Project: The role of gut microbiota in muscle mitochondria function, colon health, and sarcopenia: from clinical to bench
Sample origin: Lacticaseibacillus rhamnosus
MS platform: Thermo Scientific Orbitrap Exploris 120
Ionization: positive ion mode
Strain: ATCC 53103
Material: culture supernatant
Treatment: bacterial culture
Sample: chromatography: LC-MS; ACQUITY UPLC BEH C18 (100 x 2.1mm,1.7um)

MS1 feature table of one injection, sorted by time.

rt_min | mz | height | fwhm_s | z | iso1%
2.22 | 620.9 | 1.4e6 | 11 | - | -
2.22 | 847.9 | 1.3e6 | 3 | - | -
2.22 | 833.5 | 1.3e6 | 3 | - | -
2.22 | 832.9 | 1.1e6 | 3 | - | -
2.22 | 846.5 | 1.1e6 | 5 | - | -
2.22 | 831.5 | 1.1e6 | 7 | 1 | 64
2.22 | 623.3 | 1.1e6 | 5 | - | -
2.22 | 252.1 | 1.1e6 | 2 | - | -
2.22 | 862.6 | 1.0e6 | 6 | - | -
2.22 | 861.5 | 9.9e5 | 6 | - | -
2.22 | 679.4 | 8.9e5 | 4 | - | -
2.22 | 848.2 | 8.3e5 | 4 | - | -
2.22 | 167.1 | 7.5e5 | 9 | - | -
2.22 | 907.4 | 7.1e5 | 3 | - | -
2.22 | 851.9 | 6.3e5 | 9 | - | -
2.23 | 153.1 | 1.5e6 | 4 | - | -
2.23 | 847.5 | 1.3e6 | 7 | - | -
2.24 | 174.1 | 1.9e6 | 5 | - | -
2.24 | 336.1 | 1.8e6 | 2 | - | -
2.24 | 238.1 | 1.1e6 | 6 | - | -
2.24 | 229.1 | 9.3e5 | 5 | - | -
2.24 | 824.2 | 6.9e5 | 4 | - | -
2.25 | 886.2 | 7.7e6 | 4 | - | -
2.25 | 886.6 | 6.0e6 | 5 | - | -
2.25 | 862.9 | 8.8e5 | 8 | - | -
2.26 | 900.6 | 7.8e6 | 4 | 1 | 49
2.26 | 901.2 | 7.1e6 | 4 | - | -
2.26 | 652.4 | 5.6e6 | 7 | - | -
2.26 | 642.4 | 2.9e6 | 11 | - | -
2.26 | 663.9 | 2.7e6 | 6 | 1 | 49
2.26 | 682.8 | 1.5e6 | 3 | - | -
2.26 | 862.2 | 1.2e6 | 6 | - | -
2.26 | 258.1 | 1.2e6 | 3 | - | -
2.26 | 302.2 | 1.2e6 | 13 | - | -
2.26 | 875.9 | 7.7e5 | 9 | - | -
2.26 | 199.1 | 6.8e5 | 9 | - | -
2.27 | 404.1 | 4.6e6 | 3 | - | -
2.29 | 899.6 | 3.1e6 | 6 | - | -
2.29 | 226.1 | 2.9e6 | 3 | - | -
2.29 | 876.6 | 1.0e6 | 7 | - | -
2.29 | 876.9 | 9.5e5 | 7 | - | -
2.30 | 928.9 | 4.7e6 | 3 | - | -
2.30 | 74.8 | 4.4e6 | 6 | - | -
2.30 | 914.6 | 3.9e6 | 4 | - | -
2.30 | 928.6 | 3.6e6 | 5 | 1 | 69
2.30 | 109.1 | 3.5e6 | 5 | - | -
2.30 | 899.9 | 3.4e6 | 5 | - | -
2.30 | 473.3 | 3.4e6 | 3 | 1 | 26
2.30 | 641.9 | 3.2e6 | 11 | - | -
2.30 | 552.4 | 3.2e6 | 7 | - | -
2.30 | 664.4 | 3.0e6 | 5 | 1 | 21
2.30 | 789.5 | 3.0e6 | 5 | 1 | 50
2.30 | 929.2 | 3.0e6 | 4 | - | -
2.30 | 914.2 | 2.9e6 | 7 | - | -
2.30 | 958.3 | 2.9e6 | 5 | - | -
2.30 | 914.9 | 2.8e6 | 4 | - | -
2.30 | 943.6 | 2.8e6 | 6 | - | -
2.30 | 217.1 | 2.7e6 | 4 | - | -
2.30 | 767.5 | 2.6e6 | 6 | - | -
2.30 | 768.0 | 2.2e6 | 5 | - | -
2.30 | 686.4 | 2.2e6 | 6 | - | -
2.30 | 491.3 | 2.2e6 | 3 | - | -
2.30 | 469.3 | 2.1e6 | 6 | - | -
2.30 | 906.9 | 2.1e6 | 3 | - | -
2.30 | 900.2 | 2.1e6 | 7 | - | -
2.30 | 913.9 | 2.1e6 | 5 | - | -
2.30 | 877.2 | 2.0e6 | 2 | - | -
2.30 | 213.1 | 1.9e6 | 3 | - | -
2.30 | 790.0 | 1.9e6 | 3 | - | -
2.30 | 957.9 | 1.9e6 | 4 | 1 | 93
2.30 | 906.6 | 1.8e6 | 3 | - | -
2.30 | 745.4 | 1.6e6 | 6 | - | -
2.30 | 920.6 | 1.6e6 | 4 | - | -
2.30 | 683.4 | 1.5e6 | 6 | - | -
2.30 | 245.1 | 1.4e6 | 4 | - | -
2.30 | 175.1 | 1.3e6 | 11 | - | -
2.30 | 889.9 | 1.2e6 | 6 | - | -
2.30 | 925.8 | 1.1e6 | 7 | - | -
2.30 | 876.2 | 6.5e5 | 3 | - | -
2.30 | 881.6 | 6.5e5 | 4 | - | -
2.31 | 77.3 | 5.3e6 | 5 | - | -
2.31 | 943.9 | 4.2e6 | 3 | - | -
2.31 | 685.9 | 4.1e6 | 6 | - | -
2.31 | 707.9 | 4.1e6 | 5 | - | -
2.31 | 944.3 | 3.6e6 | 3 | - | -
2.31 | 332.2 | 2.8e6 | 5 | - | -
2.31 | 811.5 | 2.5e6 | 4 | - | -
2.31 | 958.6 | 2.5e6 | 6 | - | -
2.31 | 674.9 | 2.3e6 | 7 | - | -
2.31 | 682.9 | 2.3e6 | 3 | - | -
2.31 | 291.2 | 2.0e6 | 5 | - | -
2.31 | 675.4 | 1.9e6 | 5 | - | -
2.31 | 921.6 | 1.8e6 | 3 | - | -
2.31 | 283.1 | 1.7e6 | 3 | - | -
2.31 | 441.2 | 1.6e6 | 5 | - | -
2.31 | 972.9 | 1.4e6 | 5 | - | -
2.31 | 653.4 | 1.4e6 | 5 | - | -
2.31 | 922.0 | 1.2e6 | 10 | - | -
2.31 | 919.6 | 1.2e6 | 4 | - | -
2.31 | 724.4 | 1.2e6 | 3 | - | -
2.31 | 116.1 | 1.1e6 | 5 | - | -
2.31 | 86.1 | 9.9e5 | 10 | - | -
2.31 | 910.9 | 9.5e5 | 3 | - | -
2.31 | 179.1 | 5.5e5 | 7 | - | -
2.32 | 959.6 | 7.9e6 | 5 | 1 | 28
2.32 | 959.3 | 7.1e6 | 4 | 1 | 52
2.32 | 959.9 | 5.3e6 | 4 | - | -
2.32 | 162.1 | 4.5e6 | 3 | - | -
2.32 | 929.3 | 3.3e6 | 2 | - | -
2.32 | 972.6 | 2.2e6 | 5 | 1 | 65
2.32 | 911.5 | 2.1e6 | 4 | - | -
2.32 | 243.1 | 2.0e6 | 3 | - | -
2.32 | 943.3 | 2.0e6 | 5 | - | -
2.32 | 704.9 | 2.0e6 | 11 | - | -
2.32 | 812.0 | 1.7e6 | 4 | - | -
2.32 | 936.3 | 1.4e6 | 5 | - | -
2.32 | 708.4 | 1.4e6 | 8 | - | -
2.32 | 699.4 | 1.3e6 | 4 | - | -
2.32 | 919.9 | 1.1e6 | 6 | - | -
2.32 | 920.2 | 1.0e6 | 3 | - | -
2.32 | 354.2 | 9.6e5 | 3 | - | -
2.32 | 934.9 | 7.5e5 | 5 | - | -
2.33 | 407.2 | 5.8e6 | 5 | 1 | 16
2.33 | 974.3 | 5.2e6 | 4 | - | -
2.33 | 974.6 | 4.8e6 | 5 | - | -
2.33 | 284.1 | 3.1e6 | 3 | - | -
2.33 | 889.5 | 2.6e6 | 5 | 1 | 58
2.33 | 973.3 | 2.4e6 | 5 | - | -
2.33 | 237.1 | 1.9e6 | 3 | - | -
2.33 | 729.9 | 1.8e6 | 9 | - | -
2.33 | 342.2 | 1.6e6 | 5 | - | -
2.33 | 328.2 | 8.0e5 | 8 | - | -
2.34 | 79.7 | 5.6e6 | 7 | - | -
2.34 | 446.2 | 3.8e6 | 3 | - | -
2.34 | 988.6 | 3.6e6 | 3 | 1 | 50
2.34 | 974.0 | 3.5e6 | 4 | 1 | 61
2.34 | 735.2 | 2.3e6 | 3 | - | -
2.34 | 834.0 | 1.9e6 | 5 | - | -
2.34 | 935.6 | 1.8e6 | 5 | 1 | 56
2.34 | 833.5 | 1.7e6 | 4 | - | -
2.34 | 834.5 | 1.7e6 | 3 | - | -
2.34 | 988.0 | 1.7e6 | 6 | - | -
2.34 | 987.6 | 1.5e6 | 8 | - | -
2.34 | 746.3 | 1.3e6 | 11 | - | -
2.34 | 950.6 | 1.1e6 | 4 | - | -
2.34 | 468.2 | 1.0e6 | 4 | - | -
2.34 | 90.1 | 9.5e5 | 8 | - | -
2.34 | 988.3 | 7.8e5 | 5 | - | -
2.34 | 166.1 | 7.2e5 | 11 | - | -
2.35 | 82.2 | 4.6e6 | 7 | - | -
2.35 | 483.6 | 4.5e6 | 11 | - | -
2.35 | 989.3 | 4.3e6 | 3 | - | -
2.35 | 989.0 | 4.1e6 | 3 | - | -
2.35 | 484.3 | 1.9e6 | 8 | - | -
2.35 | 469.0 | 1.5e6 | 14 | - | -
2.35 | 172.1 | 1.4e6 | 3 | - | -
2.35 | 878.0 | 1.3e6 | 5 | - | -
2.35 | 965.3 | 8.3e5 | 3 | - | -
2.35 | 978.8 | 7.6e5 | 5 | - | -
2.36 | 748.9 | 3.0e6 | 11 | 1 | 41
2.36 | 205.1 | 3.0e6 | 3 | - | -
2.36 | 726.9 | 2.3e6 | 7 | 1 | 49
2.36 | 1003.3 | 2.1e6 | 3 | - | -
2.36 | 730.4 | 2.0e6 | 7 | - | -
2.36 | 1004.0 | 1.9e6 | 4 | - | -
2.36 | 1018.3 | 1.6e6 | 3 | - | -
2.36 | 1018.0 | 1.4e6 | 5 | - | -
2.36 | 1002.7 | 1.3e6 | 5 | - | -
2.37 | 770.9 | 3.3e6 | 4 | 1 | 43
2.37 | 1003.6 | 2.6e6 | 5 | - | -
2.39 | 86.9 | 6.5e6 | 11 | - | -
2.39 | 84.6 | 3.4e6 | 7 | - | -
2.39 | 251.1 | 3.3e6 | 3 | - | -
2.39 | 749.4 | 2.6e6 | 8 | - | -
2.39 | 87.1 | 2.5e6 | 9 | - | -
2.39 | 771.4 | 2.4e6 | 10 | - | -
2.39 | 763.9 | 1.1e6 | 9 | - | -
2.40 | 543.3 | 7.6e6 | 9 | - | -
2.40 | 499.0 | 4.4e6 | 10 | - | -
2.40 | 484.0 | 3.4e6 | 10 | - | -
2.40 | 231.1 | 1.5e6 | 3 | - | -
2.40 | 793.9 | 1.1e6 | 6 | - | -
2.40 | 427.2 | 1.1e6 | 7 | - | -
2.41 | 112.1 | 7.5e6 | 4 | - | -
2.41 | 266.1 | 3.2e6 | 5 | - | -
2.41 | 203.1 | 1.7e6 | 3 | - | -
2.41 | 282.0 | 1.0e6 | 4 | - | -
2.42 | 288.2 | 2.0e6 | 4 | - | -
2.42 | 235.1 | 1.6e6 | 5 | - | -
2.42 | 793.4 | 1.5e6 | 7 | 1 | 36
2.42 | 815.4 | 1.1e6 | 3 | - | -
2.43 | 89.4 | 4.6e6 | 9 | - | -
2.43 | 770.9 | 3.4e6 | 3 | - | -
2.43 | 109.1 | 3.1e6 | 6 | - | -
2.43 | 536.7 | 2.2e6 | 10 | - | -
2.43 | 814.9 | 2.1e6 | 3 | 1 | 56
2.43 | 792.9 | 1.9e6 | 6 | - | -
2.43 | 89.5 | 1.8e6 | 9 | - | -
2.43 | 741.4 | 1.3e6 | 5 | - | -
2.43 | 940.9 | 6.6e5 | 3 | - | -
